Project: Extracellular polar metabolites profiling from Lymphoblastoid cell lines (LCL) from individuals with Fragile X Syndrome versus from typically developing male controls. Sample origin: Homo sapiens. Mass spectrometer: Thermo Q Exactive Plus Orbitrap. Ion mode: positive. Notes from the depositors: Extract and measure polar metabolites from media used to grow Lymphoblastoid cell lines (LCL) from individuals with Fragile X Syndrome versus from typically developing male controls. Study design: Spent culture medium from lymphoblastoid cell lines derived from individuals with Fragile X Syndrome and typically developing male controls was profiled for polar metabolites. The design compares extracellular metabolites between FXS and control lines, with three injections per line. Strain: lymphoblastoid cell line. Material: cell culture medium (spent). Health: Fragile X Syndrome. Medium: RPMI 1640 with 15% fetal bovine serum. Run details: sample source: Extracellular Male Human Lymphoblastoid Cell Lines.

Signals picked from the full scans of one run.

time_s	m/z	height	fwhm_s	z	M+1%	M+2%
120	536.165	1.4e6	16	1	42	31
120	530.347	1.3e6	10	1	34	7
121	421.317	1.4e6	9	1	24	-
121	610.183	1.1e6	19	1	56	36
121	684.202	6.9e5	25	1	60	45
121	440.357	5.2e5	9	1	28	-
123	393.285	1.7e6	9	1	22	-
123	113.060	1.6e6	9	1	6	-
123	376.259	1.1e6	9	1	21	-
123	304.175	9.7e5	9	1	15	-
123	396.331	5.0e5	9	1	23	-
124	149.060	5.1e5	9	1	10	-
126	703.574	4.4e5	13	1	43	14
127	367.132	5.7e5	7	1	21	-
130	643.224	1.0e6	14	1	40	10
133	114.037	2.1e6	6	-	-	-
133	524.370	1.9e6	10	1	27	7
134	380.163	3.7e7	7	1	19	4
134	160.042	2.1e7	7	1	7	4
134	335.105	1.2e7	7	1	18	5
134	176.070	1.1e7	7	1	10	-
134	88.076	4.7e6	35	-	-	-
134	357.087	2.4e6	7	1	17	4
134	669.203	6.5e5	10	1	43	13
136	307.111	5.5e5	16	1	21	82
136	258.279	5.1e5	10	1	17	-
137	290.268	1.0e7	9	1	17	1
137	496.339	2.5e6	9	1	26	4
139	309.126	9.7e7	9	1	16	4
139	174.058	9.7e5	7	1	10	-
139	128.053	9.5e5	7	-	-	-
140	88.076	4.8e6	7	-	-	-
140	331.108	1.9e6	7	1	13	-
140	273.090	1.1e6	13	1	24	-
140	263.121	5.9e5	17	1	16	-
140	476.306	4.4e5	7	1	24	-
141	226.180	1.5e6	7	1	16	-
141	244.190	6.5e5	9	1	19	-
143	432.280	6.0e5	9	1	22	-
143	495.378	4.4e5	7	-	-	-
144	218.129	1.2e6	9	1	14	-
144	156.138	9.6e5	7	1	9	-
144	388.253	8.2e5	9	1	18	-
144	223.154	5.4e5	7	-	-	-
146	344.227	7.4e5	7	-	-	-
147	184.060	3.4e6	7	1	10	-
147	166.050	5.6e5	7	-	-	-
149	573.237	9.7e6	6	1	32	5
149	180.102	8.9e6	6	1	11	-
149	528.179	8.2e6	6	1	30	4
149	353.116	4.6e6	6	1	15	-
149	239.149	2.0e6	7	1	10	-
149	550.161	1.8e6	6	1	26	-
149	302.196	1.6e6	6	1	15	-
149	281.095	1.4e6	7	-	-	-
149	374.170	8.8e5	7	1	22	-
149	283.175	7.4e5	7	-	-	-
149	209.138	6.2e5	6	-	-	-
149	300.201	5.6e5	7	-	-	-
149	204.113	5.4e5	7	-	-	-
149	352.132	5.4e5	6	-	-	-
149	116.071	5.2e5	7	-	-	-
149	202.086	5.0e5	6	-	-	-
149	274.107	4.8e5	4	-	-	-
149	91.055	4.8e5	17	-	-	-
149	419.228	4.3e5	7	1	26	-
150	74.097	4.4e6	9	-	-	-
150	240.123	2.0e6	6	1	13	-
150	454.109	7.2e5	6	1	19	-
150	239.139	5.4e5	9	1	11	-
153	171.149	2.3e6	36	-	-	-
153	104.107	2.0e6	57	1	5	-
153	86.097	8.0e5	100	1	6	-
154	195.123	1.3e6	17	1	8	-
156	168.069	5.8e5	28	1	8	-
159	74.097	5.1e6	13	-	-	-
160	96.081	1.2e6	99	-	-	-
162	88.076	5.4e6	6	-	-	-
163	160.076	1.9e6	12	1	12	-
163	98.072	9.5e5	87	-	-	-
163	128.953	7.1e5	42	-	-	-
163	267.145	6.5e5	23	1	16	-
163	194.081	4.5e5	31	-	-	-
168	83.061	4.9e5	270	-	-	-
169	138.066	4.4e5	15	-	-	-
173	100.076	5.6e5	20	-	-	-
176	74.097	5.3e6	13	-	-	-
176	111.092	3.2e6	73	-	-	-
176	73.077	1.2e6	134	-	-	-
176	112.087	8.3e5	20	-	-	-
176	151.096	4.6e5	17	-	-	-
184	144.982	1.0e6	10	-	-	-
184	304.299	6.5e5	29	1	25	-
184	146.980	4.3e5	10	-	-	-
189	123.055	8.1e6	6	-	-	-
191	202.180	1.1e6	20	1	15	-
194	190.050	5.2e5	23	1	13	-
195	88.076	5.5e6	12	-	-	-
195	355.063	2.1e6	14	1	18	3
198	123.055	3.0e7	13	1	7	-
198	74.097	5.2e6	7	-	-	-
198	178.122	4.0e6	78	1	12	-
198	118.086	7.4e5	20	-	-	-
204	88.076	5.4e6	13	-	-	-
204	167.093	4.1e6	15	1	7	-
211	74.097	5.2e6	30	-	-	-
211	246.170	1.4e6	28	1	14	-
211	98.072	9.1e5	16	1	5	-
211	157.170	4.9e5	32	1	11	-
211	110.071	4.5e5	179	-	-	-
215	170.081	3.2e6	4	-	-	-
218	96.081	1.2e6	29	-	-	-
218	118.086	8.3e5	7	-	-	-
223	112.087	6.4e5	6	-	-	-
224	170.081	5.6e7	7	-	-	-
226	111.092	2.9e6	7	-	-	-
230	170.081	7.3e7	10	1	9	1
230	152.070	1.3e7	14	1	9	-
230	150.055	3.6e6	7	-	-	-
230	134.060	2.3e6	12	1	7	-
230	96.081	1.4e6	13	-	-	-
230	124.076	4.9e5	14	1	13	-
233	88.076	5.6e6	13	-	-	-
233	137.046	2.4e6	19	-	-	-
233	112.087	6.9e5	13	-	-	-
236	150.055	4.8e6	12	1	9	1
236	168.065	3.9e6	14	1	10	-
243	151.061	1.8e6	19	1	7	-
243	72.081	1.4e6	40	-	-	-
243	150.112	1.3e6	20	1	6	-
244	98.072	8.0e5	13	-	-	-
244	312.130	4.8e5	17	1	12	-
249	98.072	9.1e5	16	-	-	-
250	232.154	4.6e6	25	1	11	-
253	70.066	4.3e5	30	-	-	-
254	251.077	2.1e6	14	1	12	-
256	335.105	8.6e6	29	1	18	5
256	137.046	3.3e6	16	1	6	-
257	688.217	4.5e5	62	1	28	-
262	74.097	5.0e6	6	-	-	-
263	159.092	1.1e6	33	1	9	-
263	291.116	5.1e5	33	1	19	-
265	111.092	3.2e6	36	-	-	-
265	112.051	1.5e6	19	-	-	-
265	112.087	7.6e5	103	-	-	-
265	100.076	4.8e5	27	-	-	-
266	114.066	1.1e6	4	-	-	-
267	96.081	1.5e6	22	-	-	-
269	88.076	5.8e6	34	-	-	-
269	111.092	3.5e6	6	-	-	-
269	115.123	1.7e6	140	-	-	-
269	242.099	6.4e5	20	1	11	14
270	220.118	2.6e7	19	1	9	1
270	74.097	5.4e6	19	-	-	-
270	375.098	3.5e6	21	1	18	4
270	160.042	2.9e6	26	1	8	6
270	184.097	5.3e5	17	1	11	-
270	331.108	5.1e5	26	-	-	-
270	114.037	5.0e5	19	-	-	-
270	126.066	4.9e5	20	-	-	-
272	353.116	4.5e7	27	1	17	4
272	202.107	1.6e6	26	-	-	-
272	410.119	1.1e6	17	1	22	11
272	391.072	4.7e5	21	1	20	14
273	115.070	1.6e6	4	-	-	-
273	115.087	6.8e5	7	-	-	-
275	96.081	1.6e6	10	-	-	-
275	687.214	1.1e6	63	-	-	-
275	290.123	6.5e5	16	1	18	-
275	152.056	4.5e5	14	-	-	-
276	198.087	3.7e7	23	1	9	-
276	309.126	8.9e6	29	1	15	2
276	245.095	2.5e6	19	1	11	5
276	180.076	1.8e6	21	1	10	-
276	138.066	1.6e6	23	1	7	-
276	227.084	5.7e5	17	-	-	-
277	70.066	6.0e5	7	-	-	-
279	86.060	2.4e6	9	-	-	-
279	466.175	1.9e6	17	1	25	-
279	96.081	1.4e6	7	-	-	-
280	115.069	8.8e6	7	-	-	-
280	111.092	2.8e6	10	-	-	-
280	115.087	1.8e6	10	1	7	-
282	115.063	2.9e6	17	1	6	-
282	120.081	2.1e6	6	-	-	-
282	166.086	2.0e6	6	-	-	-
282	72.081	1.5e6	11	-	-	-
283	114.066	2.5e8	10	1	0	-
283	115.123	1.7e6	13	-	-	-
283	73.077	1.1e6	9	-	-	-
283	87.092	7.3e5	214	-	-	-
285	171.076	5.0e6	21	1	8	-
285	96.081	1.5e6	11	-	-	-
285	98.072	8.4e5	26	1	8	-
285	307.110	7.0e5	44	-	-	-
285	231.149	4.9e5	36	-	-	-
286	115.069	1.1e7	11	1	2	-
286	227.125	6.9e6	14	1	10	-
286	263.121	1.7e6	36	1	15	-
286	114.063	1.5e6	9	-	-	-
286	114.071	1.5e6	7	1	13	42
286	257.128	5.9e5	44	1	21	-
287	158.117	6.1e6	6	-	-	-
287	114.062	1.8e6	16	-	-	-
287	166.072	1.8e6	21	-	-	-
287	114.061	7.1e5	16	-	-	-
287	114.060	4.5e5	17	-	-	-
289	103.054	8.2e5	6	-	-	-
289	114.075	4.2e5	11	-	-	-
290	86.060	5.1e6	16	1	5	-
290	115.123	1.8e6	7	-	-	-
292	218.138	7.9e6	19	1	11	1
292	146.081	1.3e6	21	1	9	5
293	111.092	3.4e6	13	-	-	-
293	136.048	1.8e6	19	-	-	-
293	95.061	6.4e5	27	1	8	-
295	115.123	2.1e6	30	-	-	-
295	73.077	8.9e5	34	-	-	-
295	87.092	6.7e5	11	-	-	-
295	144.081	5.6e5	13	1	10	-
295	298.114	4.6e5	17	1	17	-
296	166.086	2.9e7	14	1	10	-
296	120.081	2.8e7	16	1	8	-
296	113.107	6.5e6	39	-	-	-
296	171.149	2.4e6	156	-	-	-
296	103.054	1.8e6	14	1	10	-
296	118.065	8.5e5	17	1	8	9
296	149.060	4.4e5	14	-	-	-
297	74.097	5.9e6	26	-	-	-
297	210.050	5.8e5	16	-	-	-
299	158.117	2.0e7	16	1	9	-
299	241.154	6.4e5	21	1	16	-
300	88.076	6.5e6	16	-	-	-
300	234.077	1.1e6	13	-	-	-
300	144.982	6.9e5	10	-	-	-
303	255.097	2.1e6	24	1	12	-
305	141.066	4.5e6	24	1	7	-
305	229.154	1.7e6	20	1	12	-
305	137.046	6.7e5	7	1	10	-
309	88.076	6.5e6	4	-	-	-
309	132.102	1.1e6	16	-	-	-
310	137.046	9.8e5	11	1	7	-
312	144.102	1.2e6	7	-	-	-
313	74.097	6.1e6	23	-	-	-
313	98.072	9.6e5	37	1	5	-
315	112.051	2.7e7	16	1	5	-
315	455.188	4.8e6	16	1	22	3
315	111.092	3.4e6	34	-	-	-
315	228.097	1.2e6	19	1	8	-
317	86.097	7.8e6	6	-	-	-
317	144.102	3.5e6	6	1	1	-
319	250.079	9.0e5	27	-	-	-
320	178.086	5.0e5	29	1	11	-
322	171.113	1.7e6	141	-	-	-
323	86.097	2.4e7	6	1	0	-
323	148.097	4.9e5	16	-	-	-
325	209.092	5.1e5	13	1	12	-
326	126.066	6.4e5	20	1	6	-
326	270.074	4.5e5	16	1	14	42
327	144.102	9.4e6	16	1	8	-
327	74.097	5.3e6	9	-	-	-
327	687.214	1.4e6	19	1	38	12
329	335.105	6.0e6	17	1	17	4
329	158.081	7.9e5	14	1	9	-
329	319.116	4.5e5	13	1	20	41
332	245.149	4.4e5	18	1	18	-
335	74.097	5.8e6	18	-	-	-
335	76.076	2.7e6	10	-	-	-
335	171.113	2.1e6	40	-	-	-
336	70.066	5.2e5	54	-	-	-
337	76.076	2.7e6	11	1	4	-
337	202.118	8.2e5	17	-	-	-
337	104.071	6.7e5	54	-	-	-
339	130.086	5.0e6	7	1	8	3
340	204.123	1.4e7	16	1	10	-
342	86.097	7.3e7	18	1	0	-
342	130.159	5.4e6	61	-	-	-
343	130.086	5.8e6	8	1	7	6
343	130.050	4.6e6	13	1	6	3
343	140.068	4.3e6	16	-	-	-
343	84.081	1.4e6	17	1	7	7
343	291.069	1.2e6	17	1	10	-
343	84.045	1.0e6	14	1	7	-
343	119.084	7.3e5	7	-	-	-
343	106.086	6.7e5	14	-	-	-
343	173.128	5.0e5	14	-	-	-
343	141.066	4.7e5	17	-	-	-
345	132.102	1.1e8	14	1	6	1
345	86.097	9.0e7	10	1	0	-
345	88.076	6.9e6	13	-	-	-
345	87.100	5.3e6	14	-	-	-
345	174.014	9.7e5	23	1	7	-
345	137.046	9.2e5	18	-	-	-
346	133.105	7.7e6	8	1	3	-
346	118.082	2.3e6	13	-	-	-
346	118.080	1.2e6	14	-	-	-
346	80.050	5.3e5	21	-	-	-
347	130.159	5.2e6	131	-	-	-
349	257.147	5.1e6	13	1	11	-
349	104.053	3.1e6	7	-	-	-
349	235.165	2.1e6	11	1	11	-
349	156.042	1.5e6	24	-	-	-
350	133.032	9.9e6	8	1	6	5
352	118.086	4.5e8	16	1	6	-
352	150.058	2.4e7	14	1	5	5
352	72.081	1.9e6	11	-	-	-
352	119.083	1.6e6	13	1	7	-
353	205.097	4.8e6	14	1	15	-
353	319.295	6.2e5	16	1	17	-
354	188.070	8.5e6	16	1	12	-
354	74.097	7.0e6	16	-	-	-
354	88.076	6.2e6	6	-	-	-
354	118.083	3.0e6	10	-	-	-
354	96.081	1.8e6	9	-	-	-
354	234.077	1.7e6	34	-	-	-
354	118.077	6.3e5	18	-	-	-
354	118.097	6.2e5	11	-	-	-
354	102.055	5.4e5	16	-	-	-
354	118.075	4.9e5	13	-	-	-
354	118.095	4.4e5	13	-	-	-
354	159.091	4.3e5	13	-	-	-
356	146.060	4.5e5	17	-	-	-
357	86.097	6.3e6	9	-	-	-
357	104.053	2.6e6	7	-	-	-
357	72.081	2.3e6	6	-	-	-
357	119.084	8.1e5	9	-	-	-
359	148.042	4.3e5	19	-	-	-
360	174.124	1.8e6	14	1	8	-
360	196.097	5.1e5	17	-	-	-
362	139.050	5.9e5	16	-	-	-
363	119.090	3.8e6	9	-	-	-
364	74.097	6.9e6	9	-	-	-
364	87.092	8.0e5	37	-	-	-
366	129.066	1.2e6	14	1	6	-
366	147.076	7.4e5	13	-	-	-
367	138.055	1.1e6	16	1	9	-
369	74.097	7.5e6	10	-	-	-
369	115.123	2.9e6	24	-	-	-
370	112.051	1.0e6	16	1	5	-
372	228.097	1.4e6	16	1	9	-
373	114.091	1.2e6	148	1	7	-
375	88.076	7.2e6	17	-	-	-
375	128.954	6.4e5	40	-	-	-
376	282.119	9.3e5	16	1	13	-
376	98.072	6.4e5	56	-	-	-
376	73.077	6.1e5	46	-	-	-
377	88.076	7.0e6	9	-	-	-
377	115.123	3.0e6	30	1	8	-
377	87.092	7.8e5	13	-	-	-
377	182.048	6.2e5	14	1	7	-
377	100.112	6.1e5	145	-	-	-
377	112.087	5.9e5	52	-	-	-
377	170.117	5.1e5	16	1	12	-
379	111.092	4.1e6	30	-	-	-
379	96.081	2.3e6	26	-	-	-
379	139.123	1.4e6	73	-	-	-
379	156.990	1.3e6	88	-	-	-
379	141.138	6.0e5	116	-	-	-
379	158.986	5.8e5	89	1	5	-
380	204.134	7.6e6	16	1	9	1
383	72.081	4.2e6	26	-	-	-
385	104.071	7.0e6	12	1	5	-
385	148.097	1.7e6	16	1	6	-
386	96.081	2.3e6	14	-	-	-
386	98.097	7.1e5	159	-	-	-
388	171.113	1.8e6	65	-	-	-
388	168.069	4.8e5	52	-	-	-
389	72.081	1.0e7	17	-	-	-
389	130.086	8.7e5	30	1	5	-
389	244.079	6.3e5	17	1	9	-
389	100.112	5.8e5	36	-	-	-
390	194.102	2.3e6	16	1	9	-
390	176.092	1.1e6	16	-	-	-
392	90.092	7.8e5	43	-	-	-
393	72.081	1.1e7	7	1	5	-
393	113.107	9.1e6	80	-	-	-
393	129.102	1.6e6	12	1	6	-
393	119.090	1.3e6	19	-	-	-
395	117.074	9.1e5	4	-	-	-
399	114.111	6.1e5	246	-	-	-
401	111.092	3.5e6	11	-	-	-
401	90.092	1.4e6	9	-	-	-
401	87.092	8.7e5	9	-	-	-
402	96.081	2.1e6	17	-	-	-
403	170.092	5.3e6	11	-	-	-
403	156.102	5.5e5	16	-	-	-
405	70.066	2.3e7	10	-	-	-
405	115.123	3.0e6	16	-	-	-
405	116.076	1.0e6	16	-	-	-
406	74.097	9.4e6	45	1	5	-
406	116.067	3.3e6	16	-	-	-
406	160.034	8.3e5	17	-	-	-
408	116.084	7.6e5	10	-	-	-
408	138.052	7.3e5	16	-	-	-
408	116.063	5.5e5	19	-	-	-
408	116.088	4.8e5	7	-	-	-
408	116.080	4.5e5	10	-	-	-
409	117.074	2.4e7	10	1	9	1
409	250.050	1.1e6	24	-	-	-
409	245.149	4.8e5	16	1	27	-
